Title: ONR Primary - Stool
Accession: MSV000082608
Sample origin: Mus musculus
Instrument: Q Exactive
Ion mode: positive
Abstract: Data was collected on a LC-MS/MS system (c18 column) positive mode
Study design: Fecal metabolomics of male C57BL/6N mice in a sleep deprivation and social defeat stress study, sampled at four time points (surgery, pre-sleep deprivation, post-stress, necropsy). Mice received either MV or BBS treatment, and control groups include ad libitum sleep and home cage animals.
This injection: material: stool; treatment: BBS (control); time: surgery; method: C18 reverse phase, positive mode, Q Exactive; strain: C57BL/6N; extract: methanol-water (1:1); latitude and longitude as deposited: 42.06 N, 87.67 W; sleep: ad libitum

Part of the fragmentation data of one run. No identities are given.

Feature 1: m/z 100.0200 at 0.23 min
58.9537 4
58.9982 93
59.9990 6
77.0085 69
78.0092 4
82.0138 100
83.0143 4
95.0189 13

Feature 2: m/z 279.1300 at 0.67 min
55.0547 26
72.0813 34
84.0811 69
93.9819 27
116.0711 50
123.0791 63
136.0755 100
167.1020 31
190.1237 36
261.1237 42

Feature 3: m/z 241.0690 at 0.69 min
54.0484 26
70.0656 33
87.0444 33
101.0598 34
121.0640 32
140.0707 50
141.1030 36
154.0503 41
204.0656 42
212.1095 26
224.0923 67
241.0654 100

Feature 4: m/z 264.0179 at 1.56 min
119.8404 22
161.0123 23
264.0172 100

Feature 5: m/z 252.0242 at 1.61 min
59.9257 4
207.0764 20
233.0919 42
234.0949 8
252.0241 100

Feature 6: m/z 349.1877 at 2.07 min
113.0477 7
233.8439 6
288.1702 31
303.1815 100
349.1857 87

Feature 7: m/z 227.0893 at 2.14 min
84.0806 6
109.0785 6
112.0391 85
227.0886 100

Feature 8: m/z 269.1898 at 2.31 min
70.0654 8
82.0657 5
84.0806 12
95.0856 6
107.0490 6
107.0845 7
110.0714 8
133.0646 13
139.0858 7
145.1016 8
149.0600 12
169.1018 6
171.1174 6
189.0914 6
197.8509 7
251.1782 14
269.1897 100

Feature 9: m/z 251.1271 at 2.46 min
57.0338 13
58.0856 14
72.9560 19
84.0810 19
84.9599 25
107.0494 20
117.1487 17
121.9324 19
135.0792 17
161.0963 22
164.0567 22
193.1335 40
205.1227 25
220.2045 18
233.1168 35
251.1265 100

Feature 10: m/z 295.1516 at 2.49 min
69.0702 4
70.0653 6
84.0812 6
86.0964 4
119.8896 4
141.0210 4
153.1483 4
249.1594 4
277.1413 4
277.9201 4
295.1533 100

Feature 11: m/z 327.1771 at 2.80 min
70.0654 10
81.0701 7
84.0808 13
87.0438 7
95.0850 9
100.0758 7
124.1067 7
137.9491 6
213.1364 7
224.7955 8
250.1054 9
258.3004 7
327.1782 100

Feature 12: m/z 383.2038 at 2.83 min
50.9886 2
70.0655 3
81.0701 3
84.0809 3
85.8645 2
111.8421 2
122.9041 2
264.0497 3
365.1936 5
375.0799 3
383.2040 100

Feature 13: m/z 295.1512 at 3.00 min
72.0810 3
84.0810 3
101.0594 5
110.0712 4
119.0854 3
137.0459 4
195.0915 6
260.1655 4
263.7185 3
269.2890 3
277.1913 4
295.1495 100

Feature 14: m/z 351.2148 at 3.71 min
59.0561 4
59.9165 3
65.0643 3
67.0549 4
81.0701 4
86.0233 3
91.9107 4
93.0699 3
124.0761 4
126.0228 6
129.1062 4
171.1154 4
175.1115 4
290.2096 4
323.9025 4
333.1710 8
333.2058 7
351.2128 100

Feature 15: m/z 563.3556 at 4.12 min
73.9408 5
82.1006 7
84.0812 12
241.8091 8
349.1967 8
545.3470 9
563.3557 100

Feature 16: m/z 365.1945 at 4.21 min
62.8886 6
91.9118 7
95.0854 13
119.0856 9
125.9745 5
159.1173 7
214.9263 7
303.1966 11
318.2050 11
319.1924 7
329.2136 7
347.1805 8
365.1933 100

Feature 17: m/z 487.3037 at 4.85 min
81.0700 8
93.0703 6
95.0856 14
109.1013 8
119.0853 8
120.9727 6
121.1011 10
133.1006 9
135.1164 8
145.1009 13
147.1158 10
157.1013 8
157.8159 7
159.1161 11
161.1321 12
173.1329 9
175.1098 6
187.1474 7
203.1423 8
464.2343 6
471.9768 7
487.2973 100

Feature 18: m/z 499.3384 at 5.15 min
81.0700 8
107.0855 8
133.1008 14
145.1008 7
147.1168 8
159.1173 11
163.0561 6
173.1328 7
187.1481 7
201.1272 7
282.8465 6
388.2540 7
499.3456 100

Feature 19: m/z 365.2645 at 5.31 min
81.0699 3
107.0847 3
292.9173 3
365.2676 100

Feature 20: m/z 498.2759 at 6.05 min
95.1052 2
498.2745 100

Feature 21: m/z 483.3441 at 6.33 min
150.1077 1
312.2761 1
483.3447 100

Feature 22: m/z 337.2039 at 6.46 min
55.9287 2
91.9468 3
319.1929 24
337.2050 100

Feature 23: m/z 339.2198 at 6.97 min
112.1204 5
124.8461 5
321.2104 79
339.2207 100

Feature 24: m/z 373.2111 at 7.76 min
127.9278 7
223.1847 7
295.2180 7
324.1876 8
373.2109 100

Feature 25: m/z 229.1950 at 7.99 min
148.0870 9
229.1949 100

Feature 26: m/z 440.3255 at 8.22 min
51.6215 5
53.9590 5
56.0890 8
61.3398 6
63.3352 7
88.6970 6
93.5634 6
93.5800 7
111.7624 7
146.2018 8
158.0340 10
440.3252 100

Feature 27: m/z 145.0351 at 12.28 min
62.9294 5
78.9969 2
84.9598 19
97.0076 8
102.9702 3
103.9556 2
104.0086 3
121.9660 24
122.0191 100
